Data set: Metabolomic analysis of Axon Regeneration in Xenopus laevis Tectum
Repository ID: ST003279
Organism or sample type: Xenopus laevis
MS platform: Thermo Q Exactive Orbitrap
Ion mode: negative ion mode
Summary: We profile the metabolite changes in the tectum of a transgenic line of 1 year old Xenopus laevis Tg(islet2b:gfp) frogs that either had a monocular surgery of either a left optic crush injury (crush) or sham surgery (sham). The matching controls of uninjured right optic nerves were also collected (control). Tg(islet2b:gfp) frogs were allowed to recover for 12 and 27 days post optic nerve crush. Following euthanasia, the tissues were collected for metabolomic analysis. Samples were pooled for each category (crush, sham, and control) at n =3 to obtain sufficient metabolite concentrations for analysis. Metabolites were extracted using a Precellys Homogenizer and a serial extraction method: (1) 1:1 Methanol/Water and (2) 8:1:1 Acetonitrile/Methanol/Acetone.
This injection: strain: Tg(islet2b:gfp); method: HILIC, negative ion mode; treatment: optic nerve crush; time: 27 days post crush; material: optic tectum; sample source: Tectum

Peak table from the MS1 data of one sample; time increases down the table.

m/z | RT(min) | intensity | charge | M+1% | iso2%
124.983 | 2.02 | 5.6e4 | - | - | -
305.963 | 2.02 | 5.5e4 | - | - | -
236.081 | 2.02 | 5.5e4 | - | - | -
250.112 | 2.02 | 5.5e4 | - | - | -
181.837 | 2.02 | 5.4e4 | - | - | -
208.786 | 2.02 | 5.3e4 | - | - | -
182.810 | 2.02 | 5.3e4 | - | - | -
336.078 | 2.02 | 5.1e4 | - | - | -
316.948 | 2.02 | 4.9e4 | - | - | -
218.817 | 2.02 | 4.9e4 | - | - | -
231.810 | 2.02 | 4.7e4 | - | - | -
121.943 | 2.02 | 4.6e4 | - | - | -
224.803 | 2.02 | 4.6e4 | - | - | -
201.821 | 2.02 | 4.5e4 | - | - | -
105.018 | 2.02 | 4.4e4 | - | - | -
222.080 | 2.02 | 4.3e4 | - | - | -
199.823 | 2.02 | 4.3e4 | - | - | -
116.927 | 2.02 | 4.2e4 | - | - | -
142.896 | 2.02 | 4.1e4 | - | - | -
408.180 | 2.02 | 4.1e4 | - | - | -
203.844 | 2.02 | 4.0e4 | - | - | -
418.082 | 2.02 | 4.0e4 | - | - | -
287.152 | 2.02 | 3.9e4 | - | - | -
172.867 | 2.02 | 3.9e4 | - | - | -
179.841 | 2.02 | 3.8e4 | - | - | -
160.022 | 2.02 | 3.7e4 | - | - | -
352.073 | 2.02 | 3.7e4 | - | - | -
197.889 | 2.02 | 3.7e4 | - | - | -
325.185 | 2.02 | 3.7e4 | - | - | -
298.943 | 2.02 | 3.6e4 | - | - | -
135.075 | 2.02 | 3.5e4 | - | - | -
114.989 | 2.02 | 3.5e4 | - | - | -
264.935 | 2.02 | 3.5e4 | - | - | -
433.237 | 2.02 | 3.4e4 | - | - | -
789.523 | 2.02 | 3.3e4 | - | - | -
258.985 | 2.02 | 3.1e4 | - | - | -
256.822 | 2.02 | 3.1e4 | - | - | -
281.126 | 2.02 | 3.1e4 | - | - | -
311.169 | 2.02 | 3.0e4 | - | - | -
197.801 | 2.02 | 2.7e4 | - | - | -
175.981 | 2.02 | 2.5e4 | - | - | -
238.093 | 2.02 | 2.4e4 | - | - | -
196.947 | 2.02 | 2.4e4 | - | - | -
368.084 | 2.02 | 2.4e4 | - | - | -
235.806 | 2.02 | 2.3e4 | - | - | -
117.018 | 2.02 | 2.1e4 | - | - | -
332.123 | 2.02 | 2.1e4 | - | - | -
518.075 | 2.02 | 2.1e4 | - | - | -
372.130 | 2.02 | 1.9e4 | - | - | -
98.906 | 2.02 | 1.8e4 | - | - | -
209.061 | 2.02 | 1.8e4 | - | - | -
261.814 | 2.02 | 1.8e4 | - | - | -
268.182 | 2.02 | 1.7e4 | - | - | -
339.200 | 2.02 | 1.6e4 | - | - | -
595.326 | 2.02 | 1.6e4 | - | - | -
115.020 | 2.02 | 1.6e4 | - | - | -
144.977 | 2.02 | 1.6e4 | - | - | -
423.208 | 2.02 | 1.6e4 | - | - | -
309.959 | 2.02 | 1.5e4 | - | - | -
156.055 | 2.02 | 1.5e4 | - | - | -
144.056 | 2.02 | 1.4e4 | - | - | -
140.985 | 2.02 | 1.4e4 | - | - | -
111.019 | 2.02 | 1.4e4 | - | - | -
197.800 | 2.02 | 1.3e4 | - | - | -
91.491 | 2.02 | 1.2e4 | - | - | -
104.953 | 2.07 | 1.4e4 | - | - | -
255.822 | 2.09 | 3.4e5 | - | - | -
136.862 | 2.09 | 3.3e5 | - | - | -
193.815 | 2.09 | 3.3e5 | - | - | -
178.815 | 2.09 | 2.9e5 | - | - | -
391.190 | 2.09 | 2.7e5 | 1 | 20 | -
176.817 | 2.09 | 2.4e5 | - | - | -
114.016 | 2.09 | 2.3e5 | - | - | -
207.836 | 2.09 | 2.0e5 | - | - | -
172.091 | 2.09 | 1.8e5 | - | - | -
82.971 | 2.09 | 1.7e5 | - | - | -
205.839 | 2.09 | 1.7e5 | - | - | -
148.007 | 2.09 | 1.4e5 | - | - | -
157.872 | 2.09 | 1.3e5 | - | - | -
172.092 | 2.09 | 1.2e5 | - | - | -
82.953 | 2.09 | 1.2e5 | - | - | -
259.817 | 2.09 | 1.1e5 | - | - | -
107.993 | 2.09 | 1.1e5 | - | - | -
196.811 | 2.09 | 1.1e5 | - | - | -
204.791 | 2.09 | 1.1e5 | - | - | -
197.043 | 2.09 | 1.1e5 | - | - | -
156.056 | 2.09 | 1.0e5 | - | - | -
206.789 | 2.09 | 1.0e5 | - | - | -
135.970 | 2.09 | 1.0e5 | - | - | -
245.752 | 2.09 | 1.0e5 | - | - | -
146.965 | 2.09 | 9.4e4 | - | - | -
345.184 | 2.09 | 8.9e4 | - | - | -
164.004 | 2.09 | 8.3e4 | - | - | -
200.805 | 2.09 | 7.9e4 | - | - | -
252.014 | 2.09 | 7.6e4 | - | - | -
254.012 | 2.09 | 7.4e4 | - | - | -
158.846 | 2.09 | 7.3e4 | - | - | -
208.786 | 2.09 | 7.1e4 | - | - | -
119.946 | 2.09 | 6.7e4 | - | - | -
157.870 | 2.09 | 6.3e4 | - | - | -
170.023 | 2.09 | 6.1e4 | - | - | -
314.113 | 2.09 | 6.0e4 | - | - | -
128.959 | 2.09 | 5.8e4 | - | - | -
219.090 | 2.09 | 5.7e4 | - | - | -
209.834 | 2.09 | 5.6e4 | - | - | -
263.115 | 2.09 | 5.6e4 | - | - | -
231.071 | 2.09 | 5.4e4 | - | - | -
220.100 | 2.09 | 5.4e4 | - | - | -
159.869 | 2.09 | 5.3e4 | - | - | -
249.099 | 2.09 | 5.1e4 | - | - | -
180.052 | 2.09 | 4.8e4 | - | - | -
129.975 | 2.09 | 4.8e4 | - | - | -
248.040 | 2.09 | 4.7e4 | - | - | -
170.870 | 2.09 | 4.6e4 | - | - | -
88.003 | 2.09 | 4.6e4 | - | - | -
233.808 | 2.09 | 4.5e4 | - | - | -
220.814 | 2.09 | 4.2e4 | - | - | -
346.187 | 2.09 | 3.7e4 | - | - | -
115.003 | 2.09 | 3.6e4 | - | - | -
220.767 | 2.09 | 3.4e4 | - | - | -
224.827 | 2.09 | 3.4e4 | - | - | -
287.706 | 2.09 | 3.2e4 | - | - | -
172.117 | 2.09 | 3.1e4 | - | - | -
84.008 | 2.09 | 3.1e4 | - | - | -
301.770 | 2.09 | 3.1e4 | - | - | -
261.144 | 2.09 | 3.1e4 | - | - | -
87.724 | 2.09 | 2.9e4 | - | - | -
87.722 | 2.09 | 2.9e4 | - | - | -
172.074 | 2.09 | 2.8e4 | - | - | -
172.100 | 2.09 | 2.7e4 | - | - | -
172.096 | 2.09 | 2.6e4 | - | - | -
75.008 | 2.09 | 2.5e4 | - | - | -
145.050 | 2.09 | 2.5e4 | - | - | -
247.128 | 2.09 | 2.4e4 | - | - | -
405.205 | 2.09 | 2.4e4 | - | - | -
124.983 | 2.09 | 2.4e4 | - | - | -
87.723 | 2.09 | 2.3e4 | - | - | -
789.497 | 2.09 | 2.3e4 | - | - | -
87.720 | 2.09 | 2.2e4 | - | - | -
285.708 | 2.09 | 2.1e4 | - | - | -
91.876 | 2.09 | 2.1e4 | - | - | -
283.710 | 2.09 | 2.1e4 | - | - | -
220.098 | 2.09 | 2.0e4 | - | - | -
89.023 | 2.09 | 2.0e4 | - | - | -
129.018 | 2.09 | 2.0e4 | - | - | -
87.722 | 2.09 | 1.9e4 | - | - | -
419.221 | 2.09 | 1.8e4 | - | - | -
129.055 | 2.09 | 1.8e4 | - | - | -
237.765 | 2.09 | 1.8e4 | - | - | -
87.725 | 2.09 | 1.6e4 | - | - | -
378.151 | 2.09 | 1.4e4 | - | - | -
125.899 | 2.09 | 1.4e4 | - | - | -
161.842 | 2.11 | 3.4e4 | - | - | -
199.810 | 2.11 | 1.3e4 | - | - | -
834.509 | 2.11 | 1.1e4 | - | - | -
68.994 | 2.12 | 9.0e4 | - | - | -
128.932 | 2.12 | 1.5e4 | - | - | -
210.062 | 2.18 | 3.0e5 | - | - | -
164.836 | 2.18 | 2.8e5 | - | - | -
193.815 | 2.18 | 2.7e5 | - | - | -
256.050 | 2.18 | 2.3e5 | 1 | 10 | 32
139.001 | 2.18 | 2.3e5 | - | - | -
148.007 | 2.18 | 1.2e5 | - | - | -
198.808 | 2.18 | 1.2e5 | - | - | -
386.075 | 2.18 | 1.1e5 | - | - | -
209.068 | 2.18 | 1.1e5 | - | - | -
328.128 | 2.18 | 1.0e5 | - | - | -
209.834 | 2.18 | 1.0e5 | - | - | -
180.812 | 2.18 | 9.9e4 | - | - | -
170.870 | 2.18 | 9.8e4 | - | - | -
381.161 | 2.18 | 8.5e4 | - | - | -
156.056 | 2.18 | 7.9e4 | - | - | -
135.970 | 2.18 | 7.4e4 | - | - | -
252.015 | 2.18 | 7.3e4 | - | - | -
185.865 | 2.18 | 7.0e4 | - | - | -
277.131 | 2.18 | 6.7e4 | 1 | 12 | -
128.959 | 2.18 | 6.7e4 | - | - | -
180.973 | 2.18 | 6.4e4 | - | - | -
314.113 | 2.18 | 6.4e4 | 1 | 17 | -
172.867 | 2.18 | 6.3e4 | - | - | -
249.100 | 2.18 | 6.1e4 | - | - | -
220.814 | 2.18 | 6.0e4 | - | - | -
138.005 | 2.18 | 5.7e4 | - | - | -
218.817 | 2.18 | 5.7e4 | - | - | -
158.846 | 2.18 | 5.7e4 | - | - | -
263.116 | 2.18 | 5.1e4 | - | - | -
182.896 | 2.18 | 4.6e4 | - | - | -
197.890 | 2.18 | 4.6e4 | - | - | -
206.789 | 2.18 | 4.4e4 | - | - | -
233.809 | 2.18 | 4.3e4 | - | - | -
231.811 | 2.18 | 4.2e4 | - | - | -
197.803 | 2.18 | 3.8e4 | - | - | -
129.975 | 2.18 | 3.6e4 | - | - | -
236.081 | 2.18 | 3.4e4 | - | - | -
287.079 | 2.18 | 3.4e4 | - | - | -
159.868 | 2.18 | 3.4e4 | - | - | -
418.082 | 2.18 | 3.2e4 | - | - | -
166.833 | 2.18 | 3.1e4 | - | - | -
141.867 | 2.18 | 3.1e4 | - | - | -
143.864 | 2.18 | 2.5e4 | - | - | -
197.812 | 2.18 | 2.4e4 | - | - | -
161.849 | 2.18 | 2.3e4 | - | - | -
179.840 | 2.18 | 2.1e4 | - | - | -
202.802 | 2.18 | 1.9e4 | - | - | -
236.096 | 2.18 | 1.9e4 | - | - | -
126.880 | 2.18 | 1.9e4 | - | - | -
124.923 | 2.18 | 1.9e4 | - | - | -
238.858 | 2.18 | 1.7e4 | - | - | -
110.999 | 2.18 | 1.3e4 | - | - | -
162.902 | 2.18 | 1.2e4 | - | - | -
259.001 | 2.18 | 1.1e4 | - | - | -
248.887 | 2.18 | 1.0e4 | - | - | -
117.020 | 2.18 | 8.9e3 | - | - | -
226.761 | 2.18 | 8.1e3 | - | - | -
211.831 | 2.18 | 8.0e3 | - | - | -
186.002 | 2.19 | 3.3e5 | 1 | 3 | -
123.901 | 2.19 | 3.1e5 | - | - | -
173.085 | 2.19 | 2.2e5 | - | - | -
212.979 | 2.19 | 2.0e5 | 1 | 6 | -
136.861 | 2.19 | 1.7e5 | - | - | -
235.926 | 2.19 | 1.5e5 | - | - | -
125.899 | 2.19 | 1.5e5 | - | - | -
82.953 | 2.19 | 1.3e5 | - | - | -
157.872 | 2.19 | 1.3e5 | - | - | -
267.749 | 2.19 | 1.2e5 | - | - | -
222.830 | 2.19 | 1.1e5 | - | - | -
191.855 | 2.19 | 1.1e5 | - | - | -
224.827 | 2.19 | 1.1e5 | - | - | -
191.000 | 2.19 | 1.1e5 | - | - | -
146.938 | 2.19 | 1.0e5 | - | - | -
180.813 | 2.19 | 9.8e4 | - | - | -
125.898 | 2.19 | 9.8e4 | - | - | -
269.747 | 2.19 | 9.1e4 | - | - | -
300.097 | 2.19 | 8.6e4 | 1 | 16 | -
118.014 | 2.19 | 8.3e4 | - | - | -
265.750 | 2.19 | 8.0e4 | - | - | -
68.994 | 2.19 | 7.9e4 | - | - | -
260.141 | 2.19 | 7.2e4 | - | - | -
227.794 | 2.19 | 7.2e4 | - | - | -
206.013 | 2.19 | 6.2e4 | - | - | -
207.918 | 2.19 | 5.9e4 | - | - | -
105.959 | 2.19 | 5.8e4 | - | - | -
144.991 | 2.19 | 5.0e4 | - | - | -
182.810 | 2.19 | 4.8e4 | - | - | -
594.323 | 2.19 | 4.7e4 | - | - | -
127.896 | 2.19 | 4.7e4 | - | - | -
336.078 | 2.19 | 4.6e4 | - | - | -
248.961 | 2.19 | 4.2e4 | - | - | -
305.964 | 2.19 | 4.2e4 | - | - | -
307.961 | 2.19 | 4.2e4 | - | - | -
168.989 | 2.19 | 4.1e4 | - | - | -
231.932 | 2.19 | 3.8e4 | - | - | -
194.988 | 2.19 | 3.7e4 | - | - | -
212.885 | 2.19 | 3.5e4 | - | - | -
226.824 | 2.19 | 3.4e4 | - | - | -
188.933 | 2.19 | 3.3e4 | - | - | -
352.073 | 2.19 | 3.1e4 | 1 | 18 | -
321.103 | 2.19 | 2.9e4 | - | - | -
224.763 | 2.19 | 2.8e4 | - | - | -
298.943 | 2.19 | 2.6e4 | - | - | -
271.744 | 2.19 | 2.5e4 | - | - | -
258.916 | 2.19 | 2.3e4 | - | - | -
225.897 | 2.19 | 2.3e4 | - | - | -
199.823 | 2.19 | 2.1e4 | - | - | -
121.003 | 2.19 | 2.1e4 | - | - | -
153.991 | 2.19 | 1.9e4 | - | - | -
131.035 | 2.19 | 1.8e4 | - | - | -
169.849 | 2.19 | 1.8e4 | - | - | -
146.908 | 2.19 | 1.8e4 | - | - | -
408.180 | 2.19 | 1.7e4 | - | - | -
264.935 | 2.19 | 1.6e4 | - | - | -
318.088 | 2.19 | 1.6e4 | - | - | -
224.909 | 2.19 | 1.5e4 | - | - | -
159.994 | 2.19 | 1.5e4 | - | - | -
309.959 | 2.19 | 1.4e4 | - | - | -
260.828 | 2.19 | 1.4e4 | - | - | -
326.831 | 2.19 | 1.4e4 | - | - | -
196.947 | 2.19 | 1.3e4 | - | - | -
229.791 | 2.19 | 1.3e4 | - | - | -
316.948 | 2.19 | 1.3e4 | - | - | -
152.925 | 2.19 | 1.1e4 | - | - | -
332.922 | 2.19 | 1.1e4 | - | - | -
224.077 | 2.19 | 1.1e4 | - | - | -
232.859 | 2.19 | 1.0e4 | - | - | -
210.884 | 2.19 | 9.8e3 | - | - | -
233.931 | 2.19 | 9.8e3 | - | - | -
220.834 | 2.19 | 8.9e3 | - | - | -
351.911 | 2.19 | 8.7e3 | - | - | -
297.154 | 2.19 | 7.7e3 | - | - | -
100.904 | 2.19 | 7.3e3 | - | - | -
231.946 | 2.19 | 7.1e3 | - | - | -
362.970 | 2.19 | 7.1e3 | - | - | -
484.265 | 2.19 | 6.8e3 | - | - | -
384.161 | 2.19 | 6.6e3 | - | - | -
71.520 | 2.19 | 6.5e3 | - | - | -
162.982 | 2.21 | 1.1e5 | - | - | -
178.977 | 2.21 | 1.0e5 | - | - | -
112.987 | 2.23 | 1.9e4 | - | - | -
244.985 | 2.25 | 1.1e5 | 1 | 7 | -
144.991 | 2.25 | 4.5e4 | - | - | -
344.979 | 2.25 | 3.3e4 | - | - | -
244.807 | 2.25 | 1.4e4 | - | - | -
177.865 | 2.25 | 7.3e3 | - | - | -
189.858 | 2.26 | 3.1e5 | - | - | -
155.873 | 2.26 | 1.5e5 | - | - | -
107.993 | 2.26 | 1.5e5 | - | - | -
246.805 | 2.26 | 1.4e4 | - | - | -
262.976 | 2.26 | 1.2e4 | - | - | -
208.988 | 2.26 | 8.2e3 | - | - | -
286.073 | 2.26 | 7.9e3 | - | - | -
498.280 | 2.26 | 7.4e3 | - | - | -
258.985 | 2.28 | 1.8e4 | - | - | -
595.327 | 2.28 | 1.4e4 | - | - | -
134.046 | 2.33 | 2.6e5 | - | - | -
186.002 | 2.33 | 2.5e5 | - | - | -
157.872 | 2.33 | 2.3e5 | - | - | -
148.007 | 2.33 | 2.0e5 | - | - | -
191.855 | 2.33 | 1.7e5 | - | - | -
241.758 | 2.33 | 1.7e5 | - | - | -
257.820 | 2.33 | 1.7e5 | - | - | -
255.823 | 2.33 | 1.7e5 | - | - | -
205.840 | 2.33 | 1.6e5 | - | - | -
138.859 | 2.33 | 1.6e5 | - | - | -
156.056 | 2.33 | 1.6e5 | - | - | -
146.938 | 2.33 | 1.3e5 | - | - | -
180.899 | 2.33 | 1.3e5 | - | - | -
345.184 | 2.33 | 1.2e5 | - | - | -
158.846 | 2.33 | 1.0e5 | - | - | -
180.812 | 2.33 | 9.6e4 | - | - | -
185.865 | 2.33 | 9.2e4 | - | - | -
170.870 | 2.33 | 8.8e4 | - | - | -
172.093 | 2.33 | 8.5e4 | - | - | -
80.974 | 2.33 | 8.1e4 | - | - | -
180.813 | 2.33 | 7.7e4 | - | - | -
172.064 | 2.33 | 7.2e4 | - | - | -
200.805 | 2.33 | 6.8e4 | - | - | -
264.136 | 2.33 | 6.3e4 | - | - | -
141.867 | 2.33 | 6.0e4 | - | - | -
135.004 | 2.33 | 5.8e4 | - | - | -
172.027 | 2.33 | 5.8e4 | - | - | -
172.867 | 2.33 | 5.4e4 | - | - | -
206.013 | 2.33 | 5.3e4 | - | - | -
166.833 | 2.33 | 4.8e4 | - | - | -
159.878 | 2.33 | 4.7e4 | - | - | -
197.890 | 2.33 | 4.4e4 | - | - | -
188.933 | 2.33 | 4.2e4 | - | - | -
245.753 | 2.33 | 4.2e4 | - | - | -
182.896 | 2.33 | 3.6e4 | - | - | -
233.809 | 2.33 | 3.5e4 | - | - | -
204.791 | 2.33 | 3.4e4 | - | - | -
161.875 | 2.33 | 3.3e4 | - | - | -
203.799 | 2.33 | 3.3e4 | - | - | -
206.789 | 2.33 | 3.2e4 | - | - | -
293.177 | 2.33 | 3.1e4 | - | - | -
163.839 | 2.33 | 3.1e4 | - | - | -
158.072 | 2.33 | 3.0e4 | - | - | -
143.864 | 2.33 | 3.0e4 | - | - | -
208.787 | 2.33 | 3.0e4 | - | - | -
212.885 | 2.33 | 2.9e4 | - | - | -
129.975 | 2.33 | 2.5e4 | - | - | -
222.765 | 2.33 | 2.4e4 | - | - | -
172.056 | 2.33 | 2.3e4 | - | - | -
231.811 | 2.33 | 2.3e4 | - | - | -
131.035 | 2.33 | 2.3e4 | - | - | -
144.894 | 2.33 | 2.3e4 | - | - | -
226.802 | 2.33 | 2.3e4 | - | - | -
238.858 | 2.33 | 2.1e4 | - | - | -
124.924 | 2.33 | 2.0e4 | - | - | -
226.979 | 2.33 | 1.8e4 | - | - | -
144.893 | 2.33 | 1.7e4 | - | - | -
108.935 | 2.33 | 1.6e4 | - | - | -
87.719 | 2.33 | 1.3e4 | - | - | -
187.861 | 2.40 | 3.1e5 | - | - | -
156.056 | 2.40 | 2.2e5 | 1 | 11 | -
178.815 | 2.40 | 2.1e5 | - | - | -
157.872 | 2.40 | 1.9e5 | - | - | -
176.817 | 2.40 | 1.7e5 | - | - | -
157.871 | 2.40 | 1.2e5 | - | - | -
138.859 | 2.40 | 7.2e4 | - | - | -
123.901 | 2.40 | 3.8e4 | - | - | -
346.188 | 2.40 | 2.8e4 | - | - | -
173.108 | 2.40 | 2.5e4 | - | - | -
121.003 | 2.40 | 2.2e4 | - | - | -
245.948 | 2.40 | 2.0e4 | - | - | -
105.018 | 2.47 | 3.3e5 | - | - | -
260.141 | 2.47 | 2.9e5 | 1 | 18 | -
165.000 | 2.47 | 2.3e5 | - | - | -
210.061 | 2.47 | 1.7e5 | - | - | -
212.979 | 2.47 | 1.6e5 | - | - | -
345.184 | 2.47 | 1.1e5 | - | - | -
219.090 | 2.47 | 9.6e4 | - | - | -
264.136 | 2.47 | 9.3e4 | - | - | -
391.189 | 2.49 | 3.4e5 | - | - | -
246.125 | 2.49 | 2.9e5 | - | - | -
232.109 | 2.49 | 2.5e5 | - | - | -
84.008 | 2.49 | 2.5e5 | - | - | -
157.872 | 2.49 | 1.8e5 | - | - | -
180.052 | 2.49 | 1.5e5 | - | - | -
75.007 | 2.49 | 1.2e5 | - | - | -
258.047 | 2.49 | 1.0e5 | - | - | -
